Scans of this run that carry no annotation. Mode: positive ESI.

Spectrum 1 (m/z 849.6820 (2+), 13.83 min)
Product m/z | Intensity (%)
--- | ---
64.3763 | 6
65.9162 | 7
69.0698 | 8
81.0697 | 12
85.1193 | 7
86.0963 | 38
91.9985 | 8
92.4342 | 7
93.9322 | 8
95.0852 | 11
100.6796 | 7
146.9814 | 33
148.0693 | 9
184.0728 | 16
215.5218 | 8
219.7206 | 8
278.4692 | 9
351.4136 | 11
661.6076 | 19
666.6141 | 100
671.3600 | 8
790.6024 | 28
837.4059 | 12

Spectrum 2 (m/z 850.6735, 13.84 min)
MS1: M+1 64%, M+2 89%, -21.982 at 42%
Product m/z | Intensity (%)
--- | ---
91.9981 | 2
146.9820 | 2
184.0735 | 7
484.3251 | 5
667.6175 | 2
791.5990 | 2
850.6716 | 100

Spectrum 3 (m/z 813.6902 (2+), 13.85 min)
Product m/z | Intensity (%)
--- | ---
86.0963 | 8
124.9996 | 4
184.0730 | 79
253.2713 | 18
254.2749 | 8
264.2682 | 5
265.2713 | 8
266.2746 | 100
267.2780 | 53
284.2847 | 7
285.2888 | 4
633.6270 | 11
635.6426 | 4

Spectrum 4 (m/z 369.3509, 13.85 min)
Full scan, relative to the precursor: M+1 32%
Product m/z | Intensity (%)
--- | ---
57.0701 | 14
67.0539 | 10
69.0699 | 15
71.0852 | 9
81.0697 | 36
83.0852 | 19
93.0693 | 9
95.0853 | 43
97.1008 | 12
105.0695 | 14
107.0852 | 15
109.1009 | 49
111.1162 | 10
119.0850 | 13
121.1008 | 20
123.1164 | 20
133.1007 | 17
135.1166 | 42
137.1316 | 8
147.1164 | 65
149.1323 | 28
161.1321 | 68
163.1472 | 9
175.1479 | 29
189.1626 | 11
201.1634 | 12
203.1792 | 12
215.1785 | 17
217.1933 | 8
233.2258 | 12
243.2094 | 11
257.2251 | 10
259.2413 | 10
287.2714 | 10
324.3247 | 39
369.3480 | 100

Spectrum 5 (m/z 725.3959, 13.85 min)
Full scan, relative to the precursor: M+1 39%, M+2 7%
Product m/z | Intensity (%)
--- | ---
57.0700 | 60
59.9455 | 45
71.0852 | 66
95.0851 | 100
100.1241 | 54
122.1074 | 58
158.9346 | 57
218.9419 | 66
252.7547 | 67
569.3150 | 67
630.0798 | 64
641.4810 | 67

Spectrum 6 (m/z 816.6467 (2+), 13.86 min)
Product m/z | Intensity (%)
--- | ---
86.0962 | 7
124.9994 | 3
184.0730 | 100
185.0767 | 7

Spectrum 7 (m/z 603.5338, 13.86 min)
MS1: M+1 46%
Product m/z | Intensity (%)
--- | ---
55.0544 | 39
57.0700 | 24
67.0542 | 40
69.0699 | 61
71.0851 | 22
81.0696 | 61
83.0854 | 67
93.0698 | 20
95.0852 | 100
97.1010 | 28
107.0853 | 16
109.1011 | 41
111.1167 | 26
121.1009 | 33
135.1167 | 27
149.1322 | 17
261.0883 | 12
265.2519 | 18
356.4247 | 15
479.8365 | 13
484.3350 | 13
603.5400 | 57

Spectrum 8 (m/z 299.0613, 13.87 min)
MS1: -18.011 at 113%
Product m/z | Intensity (%)
--- | ---
69.0695 | 4
73.0467 | 14
89.0669 | 4
91.0574 | 11
95.0858 | 5
135.0029 | 8
146.8460 | 5
227.0401 | 6
252.9996 | 5
267.0188 | 8
267.9789 | 5
268.9971 | 13
281.0558 | 8
283.0486 | 46
285.0272 | 100
299.0616 | 38

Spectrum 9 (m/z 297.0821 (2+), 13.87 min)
Product m/z | Intensity (%)
--- | ---
91.0572 | 3
266.9982 | 4
281.0503 | 11
283.0300 | 20
299.0611 | 100

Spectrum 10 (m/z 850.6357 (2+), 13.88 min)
Product m/z | Intensity (%)
--- | ---
60.1102 | 18
62.5049 | 22
65.4652 | 15
71.0851 | 17
77.3771 | 19
86.0962 | 34
91.9979 | 38
95.0857 | 35
97.1013 | 20
105.0696 | 22
167.9546 | 19
170.0231 | 18
184.0738 | 100
186.1246 | 17
207.0370 | 18
209.0487 | 18
257.7078 | 19
261.1798 | 17
327.0190 | 21
423.3849 | 39
484.3228 | 90
667.6160 | 37
688.6221 | 23
709.6141 | 54

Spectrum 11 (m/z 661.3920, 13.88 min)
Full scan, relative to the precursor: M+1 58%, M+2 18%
Product m/z | Intensity (%)
--- | ---
91.0540 | 16
110.9813 | 4
153.0028 | 9
155.0184 | 6
171.0133 | 43
172.0134 | 8
197.0109 | 19
198.9904 | 8
213.0061 | 29
214.9857 | 18
225.0887 | 4
226.1043 | 5
229.0011 | 100
232.9952 | 6
247.0118 | 13
323.0939 | 9
337.1088 | 13
339.1246 | 6
341.1058 | 4
343.1209 | 6
355.1188 | 7
357.1359 | 16
391.3032 | 6
392.3095 | 12
644.5770 | 8
661.3869 | 7

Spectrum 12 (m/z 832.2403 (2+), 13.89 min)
Product m/z | Intensity (%)
--- | ---
73.0466 | 10
86.0961 | 9
91.0570 | 20
124.9995 | 3
149.0446 | 5
167.0552 | 17
184.0731 | 100
185.0762 | 5
221.0840 | 3
225.0428 | 9
239.0943 | 22
253.2710 | 7
254.2738 | 4
266.2746 | 26
267.2782 | 15
285.0091 | 15
299.0608 | 31
344.9755 | 7
355.0691 | 32
359.0271 | 13
415.0387 | 3
418.9947 | 3
633.6293 | 3

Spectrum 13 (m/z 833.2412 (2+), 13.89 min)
Product m/z | Intensity (%)
--- | ---
73.0466 | 17
86.0962 | 6
91.0572 | 28
149.0443 | 7
167.0551 | 17
168.0542 | 3
184.0729 | 100
185.0760 | 7
221.0822 | 4
225.0422 | 12
239.0942 | 21
240.0953 | 10
266.2741 | 12
268.2820 | 4
285.0088 | 13
286.0094 | 5
299.0608 | 29
300.0618 | 13
344.9741 | 4
355.0681 | 26
356.0685 | 21
359.0267 | 9
360.0270 | 6
418.9928 | 4

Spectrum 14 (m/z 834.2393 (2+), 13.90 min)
Product m/z | Intensity (%)
--- | ---
73.0467 | 34
86.0961 | 10
91.0572 | 52
91.9914 | 6
124.9996 | 4
149.0446 | 10
167.0553 | 31
169.0524 | 5
184.0732 | 100
185.0770 | 8
221.0852 | 7
225.0412 | 18
239.0938 | 35
240.0961 | 9
241.0913 | 7
255.5366 | 4
266.2784 | 5
285.0094 | 18
286.0092 | 11
287.0083 | 9
299.0612 | 47
300.0615 | 16
301.0585 | 20
344.9774 | 8
346.9731 | 6
355.0695 | 39
356.0701 | 19
357.0669 | 32
359.0255 | 20
360.0256 | 9
361.0262 | 11
373.0762 | 5
415.0365 | 5
417.0333 | 6
450.7758 | 4
731.5280 | 4

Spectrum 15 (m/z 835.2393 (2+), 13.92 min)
Product m/z | Intensity (%)
--- | ---
73.0467 | 52
86.0963 | 18
91.0571 | 80
91.9910 | 22
93.0541 | 14
149.0452 | 23
163.6616 | 13
167.0551 | 42
168.0554 | 13
169.0524 | 11
184.0730 | 100
185.0761 | 20
212.3121 | 11
221.0852 | 16
225.0422 | 28
239.0943 | 45
240.0965 | 25
241.0927 | 15
285.0093 | 39
286.0086 | 22
287.0063 | 19
299.0606 | 65
300.0626 | 34
301.0591 | 40
317.1905 | 14
344.9744 | 18
355.0694 | 47
356.0689 | 46
356.8809 | 14
357.0684 | 48
358.0664 | 19
359.0265 | 23
360.0280 | 29
465.8348 | 12
573.2303 | 15
618.4788 | 12

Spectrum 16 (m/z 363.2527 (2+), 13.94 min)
Product m/z | Intensity (%)
--- | ---
57.0700 | 85
104.9922 | 4
149.0230 | 100

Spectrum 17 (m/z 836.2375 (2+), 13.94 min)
Product m/z | Intensity (%)
--- | ---
60.9008 | 17
63.8333 | 19
70.3018 | 19
73.0467 | 50
86.0964 | 41
91.0572 | 90
101.0696 | 18
120.9741 | 26
167.0554 | 42
184.0731 | 70
187.4510 | 24
218.4716 | 25
225.0412 | 21
239.0940 | 42
240.0934 | 22
241.0919 | 26
244.6599 | 21
264.2686 | 100
285.0100 | 38
287.0067 | 24
299.0604 | 63
301.0591 | 56
328.0392 | 29
355.0671 | 40
357.0669 | 73
361.0244 | 48
379.8410 | 25
402.9223 | 23
652.5926 | 79
653.6099 | 29
696.9158 | 26
863.6692 | 25

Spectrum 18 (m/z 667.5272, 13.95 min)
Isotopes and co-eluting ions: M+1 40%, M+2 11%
Product m/z | Intensity (%)
--- | ---
79.0186 | 5
105.0697 | 11
153.0033 | 22
155.0187 | 19
171.0136 | 100
265.2728 | 8
384.3232 | 5
386.3432 | 12
391.3038 | 18
442.5324 | 6
547.0081 | 6
643.5801 | 6
667.5244 | 62

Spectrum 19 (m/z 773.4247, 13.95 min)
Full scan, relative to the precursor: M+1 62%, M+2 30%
Product m/z | Intensity (%)
--- | ---
85.8658 | 33
173.0440 | 43
178.9414 | 38
184.0735 | 100
272.7387 | 43

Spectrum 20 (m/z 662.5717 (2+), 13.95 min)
Product m/z | Intensity (%)
--- | ---
57.0700 | 20
67.0541 | 11
69.0697 | 10
71.0854 | 15
81.0696 | 19
83.0854 | 11
85.1011 | 11
91.0540 | 20
95.0854 | 20
97.1010 | 13
105.0696 | 13
119.0858 | 9
131.0856 | 10
133.1009 | 10
145.1009 | 10
150.9998 | 8
171.0136 | 18
171.1175 | 9
172.0126 | 9
173.0111 | 9
197.0115 | 23
203.1794 | 19
213.0060 | 32
214.0052 | 11
214.9854 | 17
229.0007 | 83
230.0018 | 35
269.2255 | 10
287.2372 | 11
337.1118 | 11
338.1115 | 10
339.1282 | 8
341.3043 | 100
355.1119 | 9
361.2750 | 14
645.5840 | 10

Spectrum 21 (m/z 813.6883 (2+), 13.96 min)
Product m/z | Intensity (%)
--- | ---
86.0963 | 10
120.9658 | 4
184.0731 | 100
209.0012 | 3
253.2724 | 3
266.2747 | 17
267.2782 | 7

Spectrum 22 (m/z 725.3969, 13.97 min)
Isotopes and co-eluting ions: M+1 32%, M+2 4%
Product m/z | Intensity (%)
--- | ---
60.0556 | 62
65.9153 | 68
67.0541 | 72
130.0533 | 86
314.9363 | 96
330.2281 | 95
408.9987 | 100
431.9844 | 91

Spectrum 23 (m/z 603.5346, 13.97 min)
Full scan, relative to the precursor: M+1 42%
Product m/z | Intensity (%)
--- | ---
50.0362 | 11
55.0543 | 26
57.0629 | 12
57.0700 | 21
67.0542 | 57
69.0698 | 80
71.0853 | 27
79.0538 | 14
81.0696 | 87
83.0853 | 74
85.1011 | 15
93.0696 | 30
95.0854 | 100
97.1010 | 48
100.0615 | 12
107.0855 | 25
109.1010 | 62
111.1162 | 18
121.1009 | 50
123.1167 | 24
135.1164 | 39
149.1317 | 19
176.1395 | 13
196.8112 | 14
215.0038 | 16
229.0022 | 17
229.9982 | 18
230.9982 | 26
254.7944 | 16
265.2520 | 39
401.2475 | 14
445.3206 | 17
603.5416 | 82

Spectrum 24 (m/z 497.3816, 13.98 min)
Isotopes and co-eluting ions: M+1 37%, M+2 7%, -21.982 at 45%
Product m/z | Intensity (%)
--- | ---
51.1296 | 62
53.8210 | 68
102.5240 | 78
138.7460 | 69
258.4473 | 85
300.0984 | 92
451.7155 | 100

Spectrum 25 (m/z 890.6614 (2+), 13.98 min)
Product m/z | Intensity (%)
--- | ---
63.8027 | 12
66.0705 | 13
74.4290 | 14
81.0695 | 17
86.0960 | 49
88.8812 | 15
94.5772 | 17
100.8984 | 15
104.0708 | 14
114.9815 | 14
115.0940 | 20
118.3769 | 15
119.8926 | 17
139.0459 | 15
146.9816 | 100
274.2790 | 16
685.6129 | 23
707.5885 | 45

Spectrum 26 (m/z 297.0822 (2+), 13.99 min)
Product m/z | Intensity (%)
--- | ---
91.0571 | 3
266.9983 | 3
281.0501 | 10
283.0298 | 17
299.0609 | 100

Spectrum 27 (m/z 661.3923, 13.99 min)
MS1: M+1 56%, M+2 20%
Product m/z | Intensity (%)
--- | ---
91.0540 | 20
108.8609 | 6
153.0033 | 13
155.0185 | 10
163.9841 | 7
171.0135 | 63
172.0151 | 8
197.0113 | 25
213.0064 | 33
214.9850 | 14
229.0009 | 100
247.0112 | 16
272.7341 | 9
293.7480 | 6
323.0902 | 7
337.1082 | 7
341.1050 | 9
343.1198 | 7
355.1218 | 10
357.1367 | 15
391.3058 | 10
392.3044 | 12
644.5831 | 16
661.3870 | 12

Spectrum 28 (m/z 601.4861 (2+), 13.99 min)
Product m/z | Intensity (%)
--- | ---
51.5198 | 5
54.4504 | 4
95.0850 | 8
107.6812 | 5
118.2498 | 6
197.0112 | 22
198.9901 | 17
213.0063 | 26
214.9855 | 56
222.6839 | 6
229.0009 | 100
230.9804 | 9
232.9959 | 9
237.9050 | 6
247.0116 | 13
267.0887 | 13
281.1044 | 11
297.0999 | 10
315.8355 | 6
323.9478 | 6
428.1121 | 7
601.4841 | 41

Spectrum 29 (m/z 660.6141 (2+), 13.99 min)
Product m/z | Intensity (%)
--- | ---
50.7959 | 3
52.6546 | 3
54.7904 | 3
59.5112 | 3
65.4581 | 3
80.2626 | 4
82.8566 | 4
83.4921 | 4
88.0436 | 4
108.9630 | 4
153.0029 | 20
155.0186 | 20
171.0135 | 100
200.1537 | 4
218.8863 | 4
391.3040 | 35
407.2963 | 6
455.5941 | 4
643.5884 | 23

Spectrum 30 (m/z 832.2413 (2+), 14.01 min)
Product m/z | Intensity (%)
--- | ---
64.6998 | 3
65.6706 | 4
67.9947 | 4
68.2050 | 4
73.0468 | 12
78.5126 | 3
82.6881 | 3
86.0962 | 8
88.7451 | 4
91.0573 | 20
102.9617 | 4
119.0238 | 3
124.9990 | 5
133.2151 | 4
149.0450 | 7
160.7241 | 4
167.0551 | 12
184.0731 | 100
185.0770 | 11
221.0831 | 5
225.0428 | 9
239.0944 | 22
272.9775 | 4
281.0517 | 5
285.0098 | 23
299.0609 | 24
344.9735 | 6
355.0699 | 31
359.0276 | 12
415.0365 | 6
429.0864 | 5

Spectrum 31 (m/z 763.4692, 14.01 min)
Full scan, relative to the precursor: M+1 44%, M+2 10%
Product m/z | Intensity (%)
--- | ---
57.0700 | 56
59.9451 | 28
91.9984 | 68
154.0463 | 36
184.0731 | 100
401.0641 | 48
698.3174 | 54

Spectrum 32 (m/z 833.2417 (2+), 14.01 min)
Product m/z | Intensity (%)
--- | ---
63.8254 | 5
67.9684 | 7
79.2362 | 5
86.0962 | 7
88.5023 | 7
91.0571 | 13
96.4885 | 6
167.0551 | 19
184.0729 | 100
185.0749 | 7
209.0887 | 6
227.5891 | 6
239.0941 | 18
240.0950 | 10
285.0092 | 10
286.0113 | 7
299.0603 | 17
300.0616 | 12
355.0677 | 18
356.0696 | 9
362.2189 | 7
483.5044 | 7
623.8593 | 7
771.3356 | 7

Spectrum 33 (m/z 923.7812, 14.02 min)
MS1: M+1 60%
Product m/z | Intensity (%)
--- | ---
69.0695 | 38
81.0697 | 59
83.0852 | 65
105.0696 | 29
108.1072 | 28
109.1013 | 35
121.1006 | 33
165.1098 | 34
356.2436 | 36
371.0044 | 42
578.5092 | 100

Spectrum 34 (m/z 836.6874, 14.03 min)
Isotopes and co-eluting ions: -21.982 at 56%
Product m/z | Intensity (%)
--- | ---
71.0854 | 5
184.0728 | 16
264.2681 | 9
326.2641 | 6
465.9324 | 6
653.5975 | 8
753.6168 | 8
836.6835 | 100

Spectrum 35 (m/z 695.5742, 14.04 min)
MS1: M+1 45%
Product m/z | Intensity (%)
--- | ---
59.0606 | 27
226.0263 | 29
327.2275 | 100
695.5673 | 97

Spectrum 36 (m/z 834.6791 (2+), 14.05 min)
Product m/z | Intensity (%)
--- | ---
77.7373 | 3
91.0568 | 4
103.3292 | 4
116.2606 | 4
121.1874 | 4
184.0733 | 26
291.7505 | 5
355.0668 | 6
394.4209 | 5
463.2248 | 5
747.4788 | 7
783.8000 | 5
834.6775 | 100

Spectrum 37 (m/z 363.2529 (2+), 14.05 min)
Product m/z | Intensity (%)
--- | ---
57.0700 | 86
104.9923 | 3
149.0231 | 100

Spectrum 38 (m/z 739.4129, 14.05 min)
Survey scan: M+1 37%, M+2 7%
Product m/z | Intensity (%)
--- | ---
56.9127 | 84
75.0789 | 83
85.1015 | 73
95.0852 | 95
109.1011 | 100
244.8884 | 94
470.7978 | 99
726.9666 | 97

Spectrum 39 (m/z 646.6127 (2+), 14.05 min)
Product m/z | Intensity (%)
--- | ---
81.0696 | 3
134.6885 | 3
146.6207 | 3
250.2525 | 20
262.2523 | 100
277.2133 | 9
280.2631 | 9
461.5002 | 3
462.0999 | 4

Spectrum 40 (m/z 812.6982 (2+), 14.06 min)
Product m/z | Intensity (%)
--- | ---
184.0731 | 6
207.9976 | 4
252.2685 | 10
264.2679 | 100
266.2747 | 4
282.2784 | 9
368.3901 | 3
614.6229 | 3
632.6345 | 5

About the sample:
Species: Homo sapiens
Acquired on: Thermo Q Exactive Orbitrap
Genotype: wild type
Time: 24 hours
Strain: A549
Treatment: 13C3 serine tracer
Method: reversed phase C18, positive mode
Material: lung cancer cells
Data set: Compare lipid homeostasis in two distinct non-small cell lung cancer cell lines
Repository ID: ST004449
